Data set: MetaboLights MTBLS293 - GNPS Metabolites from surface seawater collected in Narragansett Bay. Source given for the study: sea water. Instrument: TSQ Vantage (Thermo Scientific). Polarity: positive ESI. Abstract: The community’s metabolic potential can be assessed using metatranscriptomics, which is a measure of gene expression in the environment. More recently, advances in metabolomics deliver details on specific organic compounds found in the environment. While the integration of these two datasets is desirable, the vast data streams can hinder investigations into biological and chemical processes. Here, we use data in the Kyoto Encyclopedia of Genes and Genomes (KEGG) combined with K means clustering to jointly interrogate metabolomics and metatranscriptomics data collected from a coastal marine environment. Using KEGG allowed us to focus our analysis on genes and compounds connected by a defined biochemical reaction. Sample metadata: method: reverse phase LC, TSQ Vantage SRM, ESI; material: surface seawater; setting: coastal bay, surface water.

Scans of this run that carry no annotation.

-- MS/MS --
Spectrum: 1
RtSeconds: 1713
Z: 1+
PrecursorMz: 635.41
ProductMz	Relative intensity %
323.27	24
361.26	40
363.32	25
379.31	37
430.65	40
447.24	43
475.24	38
491.20	30
498.75	100
505.43	58
566.28	33
566.88	85
575.47	97
617.45	39

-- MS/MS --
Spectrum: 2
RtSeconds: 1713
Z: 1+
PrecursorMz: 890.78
ProductMz	Relative intensity %
377.37	6
551.48	11
560.23	10
594.16	8
632.31	7
633.46	11
653.35	7
739.63	8
762.65	6
780.33	9
810.70	10
811.71	8
873.41	10
890.77	100

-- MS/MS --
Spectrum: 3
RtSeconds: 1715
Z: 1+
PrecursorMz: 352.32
ProductMz	Relative intensity %
121.02	17
156.12	19
184.19	20
198.01	19
212.16	15
226.27	18
247.34	19
254.26	14
270.32	50
282.36	27
296.21	28
310.98	16
334.19	43
352.31	100

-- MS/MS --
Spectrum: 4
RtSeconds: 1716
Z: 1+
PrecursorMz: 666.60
ProductMz	Relative intensity %
393.02	13
394.75	12
488.41	14
498.32	19
504.94	12
550.53	19
584.48	13
598.95	14
603.48	13
606.47	100
607.34	40
620.83	15
648.42	19
649.23	18

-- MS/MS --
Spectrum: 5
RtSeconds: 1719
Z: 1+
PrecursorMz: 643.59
ProductMz	Relative intensity %
291.37	58
319.04	25
406.91	57
439.96	31
458.15	36
506.46	34
584.38	56
585.58	40
597.40	35
599.66	31
608.29	53
613.00	38
625.27	45
643.70	100

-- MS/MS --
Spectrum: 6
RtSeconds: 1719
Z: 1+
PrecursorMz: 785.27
ProductMz	Relative intensity %
489.55	66
529.52	46
531.31	50
550.79	55
613.37	100
625.54	65
627.37	52
641.40	45
660.56	42
670.61	46
683.40	44
725.19	42
733.30	43
768.40	62

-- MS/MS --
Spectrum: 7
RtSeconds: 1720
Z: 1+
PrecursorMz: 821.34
ProductMz	Relative intensity %
473.72	5
563.29	5
602.29	4
616.35	5
641.37	9
660.76	5
699.42	4
701.43	33
707.32	4
760.55	10
761.38	100
802.78	16
803.33	7
821.52	52

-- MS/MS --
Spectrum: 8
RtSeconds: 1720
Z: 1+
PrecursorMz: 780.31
ProductMz	Relative intensity %
510.18	10
601.69	5
629.00	4
644.82	4
660.34	6
661.46	7
720.45	52
721.38	49
762.41	6
764.11	100

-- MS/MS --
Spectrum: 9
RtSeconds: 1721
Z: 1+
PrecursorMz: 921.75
ProductMz	Relative intensity %
614.02	1
625.38	1
639.56	2
651.21	2
717.40	1
765.31	2
785.24	1
799.36	1
801.25	2
801.75	1
812.23	2
861.52	16
903.08	1
921.62	100

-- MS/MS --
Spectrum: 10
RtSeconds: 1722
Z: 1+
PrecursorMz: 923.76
ProductMz	Relative intensity %
319.27	20
321.43	10
613.54	7
625.41	8
627.17	10
639.62	82
640.50	31
641.46	100
642.32	7
667.41	15
804.41	9
864.24	13
888.33	8
923.65	6

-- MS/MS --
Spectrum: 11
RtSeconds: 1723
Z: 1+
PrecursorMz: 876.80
ProductMz	Relative intensity %
507.51	4
577.55	44
603.40	15
621.37	5
693.65	5
696.15	4
697.54	4
757.48	28
809.05	4
817.50	100
859.13	6
860.67	11
876.51	7

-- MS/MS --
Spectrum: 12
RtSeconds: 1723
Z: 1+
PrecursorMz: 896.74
ProductMz	Relative intensity %
319.10	9
613.42	16
639.48	25
836.51	2
896.70	100

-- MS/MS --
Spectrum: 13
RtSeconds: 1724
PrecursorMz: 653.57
ProductMz	Relative intensity %
205.11	4
383.35	19
389.58	5
400.92	4
429.42	4
474.05	4
535.04	5
584.61	6
593.42	14
609.30	12
617.44	5
635.24	15
636.59	4
653.70	100

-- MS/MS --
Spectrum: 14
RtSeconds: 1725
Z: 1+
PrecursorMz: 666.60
ProductMz	Relative intensity %
446.54	11
499.95	15
530.80	21
539.45	10
547.31	23
548.09	23
585.33	13
599.90	11
607.33	100
608.39	18
609.14	10
621.21	13
649.48	12
650.37	22

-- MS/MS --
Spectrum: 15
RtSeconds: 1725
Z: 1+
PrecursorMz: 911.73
ProductMz	Relative intensity %
540.48	1
597.24	1
613.50	7
614.50	14
628.60	2
629.71	1
654.58	10
655.52	7
784.53	2
795.02	1
842.78	1
875.15	1
893.52	1
911.73	100

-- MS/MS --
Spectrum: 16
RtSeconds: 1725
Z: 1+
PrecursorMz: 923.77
ProductMz	Relative intensity %
319.40	24
320.05	19
321.24	12
593.57	10
639.47	14
640.68	52
641.50	100
642.57	89
668.60	12
755.08	15
788.67	20
857.28	9
865.36	16
867.39	11

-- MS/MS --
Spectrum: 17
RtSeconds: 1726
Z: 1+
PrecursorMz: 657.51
ProductMz	Relative intensity %
292.07	10
319.30	100
325.21	18
375.21	31
380.21	11
461.06	17
495.55	10
551.23	12
610.65	11
611.82	10
639.00	13
639.51	29
640.41	21
657.41	21

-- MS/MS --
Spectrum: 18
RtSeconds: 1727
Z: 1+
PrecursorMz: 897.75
ProductMz	Relative intensity %
319.26	14
320.35	11
321.08	26
322.24	20
600.51	11
605.63	17
614.50	38
615.41	24
616.50	22
617.78	10
641.43	32
642.49	100
643.47	14
839.57	9

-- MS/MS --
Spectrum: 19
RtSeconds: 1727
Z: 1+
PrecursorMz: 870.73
ProductMz	Relative intensity %
319.31	20
613.43	36
614.59	2
834.43	2
870.59	100

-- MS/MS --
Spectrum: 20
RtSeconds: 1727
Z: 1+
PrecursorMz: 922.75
ProductMz	Relative intensity %
319.25	14
639.40	32
640.30	2
650.30	2
718.62	2
786.49	5
802.46	2
854.31	2
862.53	17
864.65	2
899.44	3
903.45	2
904.47	3
922.54	100

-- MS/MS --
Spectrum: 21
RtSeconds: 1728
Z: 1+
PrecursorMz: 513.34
ProductMz	Relative intensity %
266.98	11
334.09	14
343.15	11
364.71	13
367.02	12
373.23	11
387.44	15
431.44	17
453.36	32
454.27	15
455.41	13
469.27	18
495.45	21
513.71	100

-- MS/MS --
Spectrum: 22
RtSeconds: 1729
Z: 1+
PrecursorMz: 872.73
ProductMz	Relative intensity %
321.23	7
431.05	2
555.45	2
593.40	2
613.66	2
615.42	30
616.41	3
655.62	2
674.83	2
714.42	3
736.53	2
766.50	2
786.54	2
872.71	100

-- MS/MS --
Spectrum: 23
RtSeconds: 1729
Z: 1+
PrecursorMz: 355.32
ProductMz	Relative intensity %
295.10	7
296.12	8
313.18	100
314.17	77
331.13	30
332.07	29
355.31	5

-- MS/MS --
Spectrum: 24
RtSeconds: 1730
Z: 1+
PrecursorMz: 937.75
ProductMz	Relative intensity %
319.23	8
639.60	59
640.32	26
641.45	100
653.41	37
654.64	10
655.48	70
656.24	15
701.03	8
722.63	6
877.69	8
878.56	11
892.87	6
937.46	14

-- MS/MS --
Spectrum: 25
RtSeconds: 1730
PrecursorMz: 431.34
ProductMz	Relative intensity %
226.96	17
240.19	4
264.25	7
294.80	21
314.62	5
362.73	67
371.27	4
372.21	4
373.14	5
413.27	100
414.06	5
431.20	21

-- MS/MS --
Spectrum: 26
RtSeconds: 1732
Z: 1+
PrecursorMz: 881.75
ProductMz	Relative intensity %
577.49	30
599.51	100
603.35	26
604.81	4
618.51	4
625.42	54
762.37	6
822.48	11

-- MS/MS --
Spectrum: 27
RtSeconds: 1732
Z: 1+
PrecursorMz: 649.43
ProductMz	Relative intensity %
337.43	42
393.15	62
461.47	39
471.19	28
475.34	71
491.36	71
505.37	100
512.83	40
564.56	24
589.45	90
591.20	42
631.40	37
632.03	34
649.45	74

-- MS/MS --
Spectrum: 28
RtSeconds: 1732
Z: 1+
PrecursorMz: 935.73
ProductMz	Relative intensity %
443.38	1
583.16	1
619.63	2
633.62	1
639.36	2
654.48	1
755.61	1
815.38	3
817.26	1
875.45	14
888.93	1
899.37	2
917.49	1
935.58	100

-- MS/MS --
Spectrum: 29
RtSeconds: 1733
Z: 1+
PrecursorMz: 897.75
ProductMz	Relative intensity %
319.17	16
321.23	19
599.25	5
613.44	22
614.32	5
615.41	42
616.43	12
640.47	5
641.45	100
642.45	8

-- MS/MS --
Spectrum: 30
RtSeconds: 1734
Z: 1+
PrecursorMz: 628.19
ProductMz	Relative intensity %
206.87	31
267.24	31
371.02	100
374.33	28
375.33	47
405.14	27
444.77	84
567.55	32
583.40	49
592.81	76
599.37	50
609.11	46
609.88	70
610.45	26

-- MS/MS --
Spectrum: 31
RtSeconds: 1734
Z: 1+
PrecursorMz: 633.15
ProductMz	Relative intensity %
319.20	50
320.28	43
321.25	57
475.12	22
525.40	16
534.45	19
550.36	17
560.40	18
564.98	21
573.28	59
574.21	32
587.55	30
614.28	19
615.30	100

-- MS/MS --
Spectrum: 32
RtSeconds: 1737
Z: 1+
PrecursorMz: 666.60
ProductMz	Relative intensity %
401.14	18
410.21	22
505.20	24
531.49	19
547.30	23
548.59	28
585.24	17
606.37	55
607.29	100
621.22	24
623.26	20
625.45	19
648.54	31
649.56	73

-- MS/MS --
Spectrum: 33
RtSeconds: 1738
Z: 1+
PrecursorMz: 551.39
ProductMz	Relative intensity %
211.14	29
267.11	47
318.26	18
341.18	14
350.87	19
393.02	14
414.89	19
432.91	18
482.80	18
491.34	47
492.53	17
494.58	19
533.33	100
551.48	99

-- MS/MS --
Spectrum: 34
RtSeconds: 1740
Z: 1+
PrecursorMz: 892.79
ProductMz	Relative intensity %
419.20	3
579.31	3
596.19	4
619.40	4
638.45	8
677.11	4
732.58	3
774.54	6
830.45	2
832.75	8
860.62	3
874.52	7
876.00	6
892.77	100

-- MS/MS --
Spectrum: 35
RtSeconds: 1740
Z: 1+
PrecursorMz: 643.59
ProductMz	Relative intensity %
291.40	29
361.27	32
393.12	21
466.34	30
476.44	39
506.95	31
527.26	30
561.32	46
569.56	25
574.75	23
583.42	31
625.24	100
626.40	41
643.43	62

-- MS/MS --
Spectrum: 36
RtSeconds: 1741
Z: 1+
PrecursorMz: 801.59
ProductMz	Relative intensity %
283.10	4
437.40	4
493.09	4
505.38	14
545.37	26
613.49	16
655.45	6
664.91	5
669.67	4
673.61	4
741.53	8
758.73	8
783.24	12
801.54	100

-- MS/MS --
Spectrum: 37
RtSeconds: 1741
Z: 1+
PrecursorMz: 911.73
ProductMz	Relative intensity %
319.32	15
321.37	6
599.57	7
613.51	67
614.49	23
615.37	87
616.59	7
629.38	16
655.49	100
656.50	11
776.64	10
852.28	12
878.74	6
894.64	10

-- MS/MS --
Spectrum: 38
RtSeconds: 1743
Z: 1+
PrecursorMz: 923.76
ProductMz	Relative intensity %
283.14	6
319.14	30
320.28	6
321.23	8
619.75	5
625.39	9
627.62	8
639.42	55
640.39	22
641.43	100
667.46	7
720.68	5
864.51	18
923.73	11

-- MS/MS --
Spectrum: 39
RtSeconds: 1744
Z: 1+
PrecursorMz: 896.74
ProductMz	Relative intensity %
319.18	9
613.42	17
639.11	2
639.67	23
729.61	1
896.66	100

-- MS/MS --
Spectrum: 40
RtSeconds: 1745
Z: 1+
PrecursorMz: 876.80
ProductMz	Relative intensity %
577.50	47
578.39	7
603.54	40
604.42	8
697.46	13
723.55	6
757.50	29
817.47	100
818.16	5
824.28	7
860.40	5

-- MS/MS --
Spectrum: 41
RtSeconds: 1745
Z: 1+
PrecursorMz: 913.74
ProductMz	Relative intensity %
613.55	3
614.44	8
615.47	8
616.64	4
630.33	2
655.52	6
656.54	11
657.45	7
678.54	2
739.41	2
853.35	2
867.25	2
895.24	2
913.72	100

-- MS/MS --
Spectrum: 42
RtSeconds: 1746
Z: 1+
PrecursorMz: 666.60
ProductMz	Relative intensity %
262.90	12
487.38	10
530.52	17
531.10	15
548.49	11
565.30	11
567.73	9
599.17	13
599.71	17
603.43	10
607.29	100
608.58	19
649.48	23
650.35	11

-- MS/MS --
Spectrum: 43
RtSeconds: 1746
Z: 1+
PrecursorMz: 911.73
ProductMz	Relative intensity %
540.51	1
613.45	8
614.40	15
615.52	4
653.57	2
654.56	7
655.47	9
656.55	1
683.66	1
851.54	2
882.44	1
892.90	1
893.47	1
911.68	100

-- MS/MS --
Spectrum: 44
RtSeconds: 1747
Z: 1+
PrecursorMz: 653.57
ProductMz	Relative intensity %
191.16	5
270.10	8
332.93	5
383.23	8
400.44	8
401.23	6
585.08	5
593.53	21
595.71	5
597.64	6
607.41	8
635.45	18
636.45	10
653.56	100

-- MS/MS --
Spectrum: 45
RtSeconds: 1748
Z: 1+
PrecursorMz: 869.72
ProductMz	Relative intensity %
319.26	29
613.43	100
614.29	9
666.98	4
734.64	7
764.36	4
812.41	7
869.66	7

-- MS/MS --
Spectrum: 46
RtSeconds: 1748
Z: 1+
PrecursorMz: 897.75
ProductMz	Relative intensity %
319.25	44
321.33	58
322.39	23
600.59	13
614.53	30
615.43	52
616.05	17
616.58	36
641.54	69
642.48	100
643.50	45
762.54	14
783.66	18
839.49	29

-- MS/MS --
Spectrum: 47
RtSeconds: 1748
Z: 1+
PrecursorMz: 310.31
ProductMz	Relative intensity %
141.85	46
142.99	37
156.16	56
171.10	39
184.18	66
185.15	85
198.11	45
213.21	73
227.22	38
229.18	51
242.92	100
248.40	36
269.31	64
294.37	49

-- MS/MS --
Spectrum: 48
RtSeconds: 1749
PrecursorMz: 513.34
ProductMz	Relative intensity %
273.13	18
309.42	14
314.15	13
335.39	13
396.65	19
430.35	32
431.63	20
441.95	13
445.12	26
471.30	20
495.21	100
496.09	89
512.99	34
513.67	32

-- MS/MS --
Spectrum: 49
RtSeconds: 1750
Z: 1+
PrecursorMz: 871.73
ProductMz	Relative intensity %
320.07	6
321.39	20
572.94	4
584.56	8
614.56	5
615.45	100
795.11	5
807.63	4
871.62	5

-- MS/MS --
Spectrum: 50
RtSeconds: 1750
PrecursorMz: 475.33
ProductMz	Relative intensity %
259.58	1
260.10	1
308.31	1
363.40	2
392.52	1
394.16	2
414.25	6
415.28	3
431.40	1
432.32	4
433.41	2
457.32	12
458.43	3
475.26	100

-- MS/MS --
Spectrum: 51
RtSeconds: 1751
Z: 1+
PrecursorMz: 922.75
ProductMz	Relative intensity %
319.29	8
372.91	2
639.41	54
640.50	3
862.32	7
922.67	100

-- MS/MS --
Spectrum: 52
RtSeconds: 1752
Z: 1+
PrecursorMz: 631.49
ProductMz	Relative intensity %
306.95	19
319.26	51
344.03	17
375.18	64
452.33	15
478.25	19
487.47	19
498.18	22
529.49	16
563.52	47
571.46	25
603.40	23
613.24	32
631.55	100

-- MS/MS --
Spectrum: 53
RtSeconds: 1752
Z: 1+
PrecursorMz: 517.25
ProductMz	Relative intensity %
300.04	38
303.31	46
399.30	27
400.07	20
446.25	20
448.90	73
457.09	32
457.64	20
473.27	32
489.28	21
498.42	87
499.40	100
500.71	24
517.33	67

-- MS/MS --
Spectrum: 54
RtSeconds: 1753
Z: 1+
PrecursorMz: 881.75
ProductMz	Relative intensity %
305.30	7
534.08	5
577.62	18
599.37	82
600.00	4
603.56	17
625.47	100
822.49	5
838.72	5
882.03	28

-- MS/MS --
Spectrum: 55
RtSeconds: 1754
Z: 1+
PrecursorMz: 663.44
ProductMz	Relative intensity %
351.23	17
407.27	48
408.13	19
475.33	28
489.48	16
505.44	32
519.38	26
523.45	15
543.48	25
544.43	16
551.11	46
603.37	100
607.27	71
635.31	14

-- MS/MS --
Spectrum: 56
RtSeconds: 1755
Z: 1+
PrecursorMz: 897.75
ProductMz	Relative intensity %
319.14	14
320.33	5
321.21	26
599.39	9
613.45	39
614.54	8
615.50	74
616.49	10
625.83	5
639.52	5
640.36	11
641.48	100
642.42	19
838.43	4

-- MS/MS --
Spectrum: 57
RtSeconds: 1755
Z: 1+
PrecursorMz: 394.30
ProductMz	Relative intensity %
222.37	3
226.24	3
248.14	3
281.20	45
282.14	26
312.33	11
326.16	3
349.18	5
351.72	6
352.76	3
366.22	8
367.14	5
376.29	5
394.26	100

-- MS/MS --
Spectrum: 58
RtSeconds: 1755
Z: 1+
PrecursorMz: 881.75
ProductMz	Relative intensity %
307.48	10
577.90	11
578.52	25
599.52	44
600.45	65
604.41	20
625.58	40
626.52	100
627.60	29
747.60	12
767.43	21
785.09	9
819.34	14
865.49	10

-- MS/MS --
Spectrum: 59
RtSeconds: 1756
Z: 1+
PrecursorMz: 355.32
ProductMz	Relative intensity %
295.05	6
313.15	89
314.18	100
331.11	23
332.07	29
355.24	6

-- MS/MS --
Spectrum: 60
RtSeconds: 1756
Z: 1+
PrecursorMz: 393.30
ProductMz	Relative intensity %
281.14	100
393.28	94

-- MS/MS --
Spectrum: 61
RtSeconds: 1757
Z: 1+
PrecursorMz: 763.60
ProductMz	Relative intensity %
393.25	100
643.41	6
703.55	16
745.37	5

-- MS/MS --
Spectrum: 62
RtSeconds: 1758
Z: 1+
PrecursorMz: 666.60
ProductMz	Relative intensity %
353.11	23
411.22	18
462.75	17
488.42	21
530.51	20
535.37	23
550.62	29
554.27	21
606.43	38
607.32	100
619.95	26
625.58	18
649.27	35
666.69	31

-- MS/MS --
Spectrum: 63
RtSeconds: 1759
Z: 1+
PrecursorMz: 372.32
ProductMz	Relative intensity %
110.92	15
128.93	61
129.92	15
146.91	63
147.92	10
240.90	35
241.87	15
258.97	100
259.95	49
354.18	4
372.35	7

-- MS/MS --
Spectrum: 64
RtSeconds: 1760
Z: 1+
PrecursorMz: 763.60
ProductMz	Relative intensity %
393.25	56
394.35	100
395.36	56
606.75	4
645.30	10
705.36	32
721.55	4
747.56	4

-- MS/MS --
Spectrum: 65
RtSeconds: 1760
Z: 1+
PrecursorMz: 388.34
ProductMz	Relative intensity %
252.96	9
256.77	5
264.21	6
272.72	5
282.14	10
286.55	8
306.08	10
332.35	8
352.22	6
359.30	12
360.21	15
370.05	33
371.03	21
388.22	100

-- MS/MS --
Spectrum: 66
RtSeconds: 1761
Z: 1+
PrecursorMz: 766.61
ProductMz	Relative intensity %
393.28	53
394.41	28
395.18	100
396.33	43
457.19	19
601.45	34
630.71	37
646.42	19
647.27	20
654.79	26
698.42	23
706.04	30
706.62	52
766.89	23

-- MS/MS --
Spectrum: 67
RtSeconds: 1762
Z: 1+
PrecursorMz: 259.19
ProductMz	Relative intensity %
128.93	37
146.90	100
240.84	24

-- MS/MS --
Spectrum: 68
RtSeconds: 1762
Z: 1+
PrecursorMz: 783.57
ProductMz	Relative intensity %
393.21	100
413.35	27
527.20	6
605.48	7
676.04	5
723.44	11
765.33	11

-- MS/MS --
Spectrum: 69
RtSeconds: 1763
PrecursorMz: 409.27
ProductMz	Relative intensity %
280.01	15
281.38	9
283.85	25
293.12	10
315.22	10
325.16	11
326.51	11
328.11	12
343.37	11
364.16	9
367.13	19
368.24	10
391.33	52
409.38	100

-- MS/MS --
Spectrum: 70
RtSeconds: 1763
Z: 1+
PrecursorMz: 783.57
ProductMz	Relative intensity %
393.26	94
394.28	100
413.34	36
414.23	17
430.83	6
511.30	14
523.41	13
614.50	5
699.53	10
724.66	8
738.39	4
766.35	18
767.32	8
783.85	65

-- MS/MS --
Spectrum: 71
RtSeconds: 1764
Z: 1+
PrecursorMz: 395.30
ProductMz	Relative intensity %
260.03	3
278.99	4
281.07	11
282.08	43
283.15	75
323.23	4
335.11	4
349.20	3
349.78	7
376.77	3
377.30	8
395.27	100

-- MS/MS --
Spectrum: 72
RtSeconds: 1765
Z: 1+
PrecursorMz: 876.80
ProductMz	Relative intensity %
577.43	39
578.31	7
578.83	5
603.55	30
604.58	9
697.38	14
757.35	10
809.61	4
817.55	100
859.70	6
876.49	6

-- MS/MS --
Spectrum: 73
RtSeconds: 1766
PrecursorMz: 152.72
ProductMz	Relative intensity %
83.00	10
107.04	3
108.85	12
110.04	33
110.99	28
112.03	19
119.90	7
122.98	5
124.10	18
124.95	28
134.31	10
135.04	37
136.12	8
153.03	100

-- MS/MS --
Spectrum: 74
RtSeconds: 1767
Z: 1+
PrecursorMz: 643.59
ProductMz	Relative intensity %
208.99	12
367.13	18
393.43	17
399.22	15
433.20	33
500.55	20
506.73	35
562.53	20
575.01	15
584.25	15
585.47	18
611.71	11
625.44	100
643.41	55

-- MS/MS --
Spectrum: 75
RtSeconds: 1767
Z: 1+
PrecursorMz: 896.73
ProductMz	Relative intensity %
319.15	9
613.42	14
639.43	29
836.33	2
896.58	100

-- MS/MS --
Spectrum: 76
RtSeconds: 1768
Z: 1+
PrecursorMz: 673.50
ProductMz	Relative intensity %
319.23	97
320.29	17
321.16	9
375.18	100
376.30	9
377.33	19
494.40	14
503.30	10
528.60	8
553.92	9
655.01	21
655.77	9
656.63	8
673.56	62

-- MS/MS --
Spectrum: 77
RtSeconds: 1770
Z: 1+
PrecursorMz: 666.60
ProductMz	Relative intensity %
250.92	14
410.28	13
453.11	15
462.60	13
479.54	19
506.20	22
530.72	30
547.38	27
598.67	13
599.73	33
607.36	100
637.95	14
649.25	32
650.64	18

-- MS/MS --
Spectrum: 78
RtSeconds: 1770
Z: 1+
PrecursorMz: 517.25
ProductMz	Relative intensity %
234.47	18
349.46	20
350.30	14
420.31	16
435.30	18
437.30	23
471.41	20
471.98	22
473.20	41
475.27	35
499.22	40
500.26	62
500.81	18
517.29	100

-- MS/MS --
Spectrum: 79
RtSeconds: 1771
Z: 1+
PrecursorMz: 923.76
ProductMz	Relative intensity %
319.27	37
321.18	6
371.21	6
428.72	5
625.53	5
627.23	10
639.50	100
641.52	99
642.11	4
864.33	12
907.36	4
923.77	7

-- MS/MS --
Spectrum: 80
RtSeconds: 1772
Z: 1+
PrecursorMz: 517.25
ProductMz	Relative intensity %
299.40	33
318.93	35
323.15	62
350.32	49
380.72	41
404.96	36
474.32	77
488.44	40
489.24	43
498.26	40
499.11	75
499.90	100
500.74	49
517.34	83

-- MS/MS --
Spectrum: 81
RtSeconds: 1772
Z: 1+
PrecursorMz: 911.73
ProductMz	Relative intensity %
511.24	1
597.56	1
598.63	1
613.50	10
614.49	9
615.55	5
626.43	2
653.34	1
654.61	8
655.50	6
745.25	1
771.40	1
851.35	3
911.62	100

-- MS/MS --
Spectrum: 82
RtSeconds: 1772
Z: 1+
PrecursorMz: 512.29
ProductMz	Relative intensity %
249.99	9
274.81	6
285.46	8
345.16	7
397.04	8
439.20	12
453.34	9
466.12	10
471.14	7
484.29	17
494.21	12
495.12	100
495.84	13
512.46	39

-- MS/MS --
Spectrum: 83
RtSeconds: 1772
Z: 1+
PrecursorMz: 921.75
ProductMz	Relative intensity %
604.68	1
637.40	1
639.47	8
640.61	1
665.15	1
665.69	1
689.48	2
785.31	1
801.35	2
841.32	1
860.78	2
861.49	18
903.51	1
921.72	100

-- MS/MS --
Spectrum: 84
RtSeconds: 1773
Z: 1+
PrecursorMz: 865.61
ProductMz	Relative intensity %
392.90	2
447.09	3
495.28	18
524.91	3
579.38	2
673.76	3
745.53	5
757.93	2
782.80	3
805.42	24
807.65	3
827.42	2
847.33	9
865.44	100

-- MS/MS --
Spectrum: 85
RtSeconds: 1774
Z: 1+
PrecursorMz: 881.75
ProductMz	Relative intensity %
577.45	40
599.34	100
603.49	12
605.65	9
625.54	70
723.85	5
864.14	5

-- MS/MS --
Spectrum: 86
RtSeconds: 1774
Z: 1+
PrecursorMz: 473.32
ProductMz	Relative intensity %
361.12	25
413.26	11
417.22	100
431.09	10

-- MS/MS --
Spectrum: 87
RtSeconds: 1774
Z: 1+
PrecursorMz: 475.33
ProductMz	Relative intensity %
361.18	2
362.24	8
363.31	2
393.88	2
414.27	3
415.16	4
417.08	3
418.18	31
419.29	12
431.22	3
432.36	7
457.28	11
458.24	3
475.35	100

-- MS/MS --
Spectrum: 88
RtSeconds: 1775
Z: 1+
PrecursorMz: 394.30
ProductMz	Relative intensity %
281.16	96
282.13	45
312.14	5
376.18	6
394.29	100

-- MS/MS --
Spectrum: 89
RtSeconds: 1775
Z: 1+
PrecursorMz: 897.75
ProductMz	Relative intensity %
319.35	18
321.22	22
599.88	5
613.47	34
614.50	9
615.44	34
640.51	5
641.50	100
642.47	6

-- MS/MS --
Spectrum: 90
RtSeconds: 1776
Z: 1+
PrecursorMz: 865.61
ProductMz	Relative intensity %
393.38	27
394.51	17
495.36	38
496.22	67
593.64	14
642.63	17
685.58	18
745.44	19
746.83	22
792.28	17
805.47	70
806.43	100
835.94	15
849.20	27

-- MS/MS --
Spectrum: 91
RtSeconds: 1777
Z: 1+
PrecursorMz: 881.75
ProductMz	Relative intensity %
599.41	2
623.71	1
625.37	2
655.47	1
698.60	1
701.40	1
799.63	1
821.10	1
821.65	3
834.43	1
837.49	1
863.32	1
881.66	100
